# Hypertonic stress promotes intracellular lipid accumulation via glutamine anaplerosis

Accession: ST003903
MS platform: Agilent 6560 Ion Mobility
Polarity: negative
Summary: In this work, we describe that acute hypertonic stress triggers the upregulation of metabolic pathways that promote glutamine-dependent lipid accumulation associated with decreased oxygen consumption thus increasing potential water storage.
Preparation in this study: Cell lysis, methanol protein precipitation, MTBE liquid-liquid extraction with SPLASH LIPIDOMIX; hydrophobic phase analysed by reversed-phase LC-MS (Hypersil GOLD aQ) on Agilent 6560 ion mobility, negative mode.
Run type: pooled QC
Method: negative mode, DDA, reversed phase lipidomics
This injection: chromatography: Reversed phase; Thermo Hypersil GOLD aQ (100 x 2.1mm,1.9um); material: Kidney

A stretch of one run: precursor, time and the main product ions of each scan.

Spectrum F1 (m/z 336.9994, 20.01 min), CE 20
(109.0661, 66) | (126.1016, 97) | (138.8950, 28) | (166.9904, 32) | (180.0083, 99) | (198.9814, 43)
(205.0092, 78) | (218.9848, 55) | (223.9621, 34) | (228.9845, 31) | (232.9854, 29) | (235.8732, 24)
(236.9916, 55) | (276.9895, 100)

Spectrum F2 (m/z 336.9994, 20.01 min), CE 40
(102.9399, 13) | (116.9919, 100) | (118.9949, 92) | (158.0054, 96) | (202.9892, 30) | (209.0069, 23)
(212.7523, 11) | (236.1576, 21) | (266.9846, 96) | (272.9935, 38) | (277.1288, 15) | (293.6908, 9)
(309.2273, 14) | (323.9413, 22)

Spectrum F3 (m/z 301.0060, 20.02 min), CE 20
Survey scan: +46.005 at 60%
(104.9946, 100) | (125.0607, 89) | (135.0135, 6) | (169.0088, 94) | (210.9972, 51) | (212.9940, 77)
(225.0657, 6) | (238.7882, 11) | (240.7909, 8) | (240.9898, 41) | (257.0136, 14) | (260.9762, 81)
(279.9548, 7) | (299.2469, 43)

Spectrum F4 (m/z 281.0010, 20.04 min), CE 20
(116.9932, 80) | (135.1752, 18) | (159.1802, 14) | (164.9579, 23) | (166.9925, 54) | (172.9825, 70)
(184.9279, 10) | (194.8975, 8) | (214.9951, 100) | (220.9861, 49) | (232.9841, 87) | (238.8580, 7)
(260.9810, 59) | (266.2756, 9)

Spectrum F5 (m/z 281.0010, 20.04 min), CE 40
(116.9958, 46) | (120.9924, 34) | (126.1473, 5) | (128.9943, 100) | (129.0574, 6) | (129.9714, 6)
(144.9847, 90) | (170.8523, 5) | (185.9648, 5) | (186.9773, 11) | (210.7690, 9) | (238.9656, 5)
(269.1311, 15) | (279.1411, 6)

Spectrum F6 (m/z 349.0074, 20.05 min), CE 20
(113.0586, 97) | (145.1503, 65) | (147.0063, 43) | (155.0096, 37) | (161.0042, 39) | (172.7883, 41)
(178.9908, 74) | (181.0111, 32) | (223.1282, 29) | (232.9822, 55) | (244.9902, 24) | (283.8107, 100)
(308.9958, 22) | (339.8774, 52)

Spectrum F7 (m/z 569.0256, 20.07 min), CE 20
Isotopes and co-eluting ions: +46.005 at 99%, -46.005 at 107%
(170.9487, 70) | (189.9783, 81) | (291.0204, 95) | (340.9823, 65) | (359.1022, 67) | (364.9845, 85)
(403.0366, 75) | (404.9897, 79) | (409.0357, 70) | (509.0115, 75) | (521.0142, 75) | (541.0872, 100)
(548.9783, 67) | (550.5176, 70)

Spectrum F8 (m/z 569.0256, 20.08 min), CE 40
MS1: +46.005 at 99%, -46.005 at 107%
(116.9955, 96) | (127.0388, 99) | (169.0114, 85) | (220.9840, 95) | (256.9813, 100) | (259.9873, 63)
(263.0078, 61) | (306.9943, 73) | (318.9999, 60) | (323.2109, 55) | (326.2748, 71) | (358.9737, 75)
(401.9468, 85) | (448.9976, 67)

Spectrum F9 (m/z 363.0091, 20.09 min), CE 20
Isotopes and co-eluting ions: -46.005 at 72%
(113.0617, 96) | (142.9956, 51) | (171.0034, 57) | (192.9924, 46) | (206.9860, 83) | (221.0018, 99)
(225.1104, 91) | (235.0214, 60) | (239.0269, 46) | (261.0045, 36) | (278.9806, 100) | (302.9745, 48)
(315.1007, 60) | (339.7514, 41)

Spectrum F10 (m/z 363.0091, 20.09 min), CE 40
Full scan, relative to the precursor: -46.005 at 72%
(108.0208, 5) | (143.0076, 31) | (143.9889, 21) | (144.9929, 45) | (145.9960, 32) | (166.9905, 44)
(190.9928, 100) | (215.7565, 15) | (225.1596, 7) | (230.7816, 5) | (234.9978, 27) | (264.0958, 4)
(332.7183, 4) | (340.3526, 7)

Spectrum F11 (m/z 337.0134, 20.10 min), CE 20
(116.9927, 56) | (117.0098, 14) | (119.0153, 15) | (144.0139, 27) | (145.0433, 54) | (170.9885, 76)
(178.9923, 40) | (193.1771, 18) | (213.0123, 68) | (248.9778, 34) | (256.9805, 23) | (296.9714, 43)
(307.1595, 24) | (316.9798, 100)

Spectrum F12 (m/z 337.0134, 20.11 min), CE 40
(101.0264, 5) | (105.0280, 28) | (121.1335, 13) | (137.1794, 5) | (159.8297, 5) | (160.0936, 7)
(172.9998, 100) | (181.1134, 5) | (209.0023, 86) | (241.3014, 9) | (241.9198, 14) | (246.9977, 73)
(268.9372, 13) | (329.0384, 40)

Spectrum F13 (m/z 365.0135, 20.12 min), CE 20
(109.0678, 63) | (114.8401, 17) | (178.9908, 27) | (200.9981, 61) | (221.0101, 44) | (226.9973, 41)
(236.9928, 83) | (256.9801, 39) | (261.0153, 45) | (284.9808, 48) | (285.0034, 100) | (304.9818, 59)
(343.7453, 30) | (347.0242, 36)

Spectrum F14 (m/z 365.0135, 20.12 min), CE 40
(108.9909, 93) | (109.0652, 65) | (111.9658, 6) | (118.9899, 39) | (126.0419, 13) | (132.9941, 49)
(137.0203, 47) | (171.0034, 100) | (194.0152, 13) | (216.9876, 67) | (237.8822, 30) | (240.9884, 49)
(257.1585, 9) | (264.9893, 42)

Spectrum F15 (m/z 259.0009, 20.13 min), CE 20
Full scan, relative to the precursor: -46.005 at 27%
(113.0019, 46) | (152.9735, 28) | (153.0845, 100) | (154.9893, 68) | (164.1217, 7) | (167.9988, 95)
(168.0402, 4) | (171.1344, 5) | (198.9864, 58) | (209.9472, 4) | (211.0012, 99) | (225.2375, 5)
(229.8477, 5) | (253.2706, 9)

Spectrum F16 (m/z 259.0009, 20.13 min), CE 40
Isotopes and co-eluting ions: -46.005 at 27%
(104.9957, 100) | (135.9758, 7) | (146.8229, 10) | (157.8186, 9) | (159.9968, 7) | (160.9481, 11)
(173.8925, 8) | (191.1012, 5) | (198.1288, 21) | (198.1484, 9) | (200.1551, 7) | (218.9170, 8)
(228.1798, 6) | (239.9823, 6)

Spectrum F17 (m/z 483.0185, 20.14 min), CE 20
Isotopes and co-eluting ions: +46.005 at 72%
(113.0587, 84) | (213.0166, 42) | (251.0273, 39) | (252.9944, 42) | (272.9961, 76) | (277.0476, 38)
(299.0113, 38) | (310.9950, 100) | (316.9823, 40) | (319.0120, 53) | (324.9898, 54) | (382.9947, 69)
(423.2715, 43) | (439.3771, 38)

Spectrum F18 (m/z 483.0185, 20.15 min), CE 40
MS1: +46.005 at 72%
(116.9217, 35) | (147.0057, 43) | (182.9874, 80) | (206.9871, 92) | (222.9939, 92) | (240.9911, 39)
(252.9893, 45) | (258.9995, 62) | (266.9992, 58) | (270.9990, 100) | (272.9843, 39) | (280.9885, 34)
(306.9993, 39) | (318.9810, 37)

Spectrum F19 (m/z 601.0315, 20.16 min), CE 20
(112.9847, 74) | (130.9893, 55) | (187.0583, 71) | (200.9976, 57) | (290.0511, 61) | (328.9805, 80)
(339.2773, 54) | (390.9799, 66) | (396.9846, 68) | (437.0025, 90) | (440.9809, 68) | (456.9999, 100)
(500.9985, 83) | (601.0303, 79)

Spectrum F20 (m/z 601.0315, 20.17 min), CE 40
(100.9889, 81) | (191.0078, 72) | (204.0061, 97) | (230.9886, 88) | (267.0016, 84) | (275.9971, 67)
(293.1418, 88) | (337.0049, 66) | (339.9898, 100) | (376.9774, 78) | (396.9922, 90) | (403.0583, 92)
(403.2536, 81) | (416.9943, 66)

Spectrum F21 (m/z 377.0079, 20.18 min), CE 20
(114.9975, 47) | (198.9995, 81) | (202.9944, 91) | (203.0128, 75) | (205.0089, 42) | (229.0103, 70)
(230.0066, 54) | (240.9904, 51) | (249.0129, 55) | (276.9644, 50) | (288.8622, 69) | (298.9758, 52)
(336.9937, 100) | (356.9999, 99)

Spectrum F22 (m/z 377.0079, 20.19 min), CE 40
(109.0657, 95) | (120.9864, 70) | (128.0522, 9) | (142.9904, 20) | (152.9696, 67) | (152.9956, 98)
(168.9973, 25) | (185.0415, 100) | (185.0934, 8) | (215.1679, 9) | (216.9867, 91) | (257.0019, 47)
(276.9858, 85) | (278.3168, 8)

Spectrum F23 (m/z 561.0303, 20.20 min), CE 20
(112.9822, 55) | (146.9836, 64) | (224.9941, 68) | (329.0168, 56) | (333.0087, 74) | (357.0027, 63)
(372.9905, 100) | (377.0029, 69) | (377.0256, 79) | (377.9895, 62) | (398.9866, 58) | (420.9820, 52)
(455.0206, 69) | (460.9732, 59)

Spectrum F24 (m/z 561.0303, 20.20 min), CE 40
(100.9342, 61) | (112.9835, 66) | (116.9940, 86) | (120.0599, 50) | (140.9926, 57) | (155.1070, 66)
(246.0049, 49) | (267.9826, 53) | (288.9883, 68) | (302.9900, 58) | (303.0060, 50) | (308.9900, 100)
(324.0570, 58) | (327.9846, 55)

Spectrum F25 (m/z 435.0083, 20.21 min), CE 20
(142.1262, 45) | (147.0050, 53) | (164.9964, 42) | (231.0201, 41) | (266.9970, 55) | (271.0013, 38)
(288.9748, 44) | (290.9823, 53) | (297.0019, 45) | (334.9651, 100) | (347.1026, 78) | (354.9840, 79)
(374.9756, 71) | (375.0049, 80)

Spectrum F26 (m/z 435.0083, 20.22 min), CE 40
(118.9859, 80) | (164.9970, 100) | (183.9967, 52) | (187.0972, 63) | (202.0276, 36) | (211.0126, 47)
(228.9796, 54) | (230.9840, 69) | (241.0246, 68) | (283.9974, 41) | (290.9805, 53) | (295.0041, 39)
(330.9768, 53) | (419.1748, 48)

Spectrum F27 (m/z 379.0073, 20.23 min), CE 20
(127.0412, 49) | (180.9897, 63) | (214.9939, 31) | (222.9952, 30) | (232.9849, 80) | (256.0168, 39)
(263.0209, 44) | (274.9937, 53) | (281.9964, 100) | (311.1738, 69) | (318.9783, 36) | (335.3297, 40)
(359.0115, 55) | (379.0031, 40)

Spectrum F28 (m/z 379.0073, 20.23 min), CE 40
(116.9954, 74) | (132.1206, 11) | (140.9974, 60) | (144.9926, 100) | (148.9841, 52) | (166.9892, 18)
(167.0160, 39) | (216.9928, 70) | (245.1546, 76) | (279.7571, 17) | (284.9799, 46) | (287.9818, 80)
(290.9828, 43) | (358.9904, 34)

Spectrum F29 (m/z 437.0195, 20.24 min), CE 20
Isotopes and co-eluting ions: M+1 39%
(162.9937, 36) | (223.0482, 32) | (266.9866, 84) | (272.9953, 100) | (293.0063, 30) | (296.9995, 30)
(308.9946, 66) | (313.0063, 45) | (316.9816, 34) | (323.2870, 52) | (346.9877, 30) | (356.9782, 42)
(376.9834, 44) | (397.9919, 54)

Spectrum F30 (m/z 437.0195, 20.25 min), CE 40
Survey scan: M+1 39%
(116.9239, 59) | (172.9982, 100) | (213.0147, 60) | (240.9895, 49) | (245.9938, 63) | (252.9861, 58)
(253.9928, 39) | (266.9846, 75) | (268.9831, 68) | (269.0191, 92) | (272.9888, 49) | (288.9879, 43)
(316.9866, 44) | (334.0143, 61)
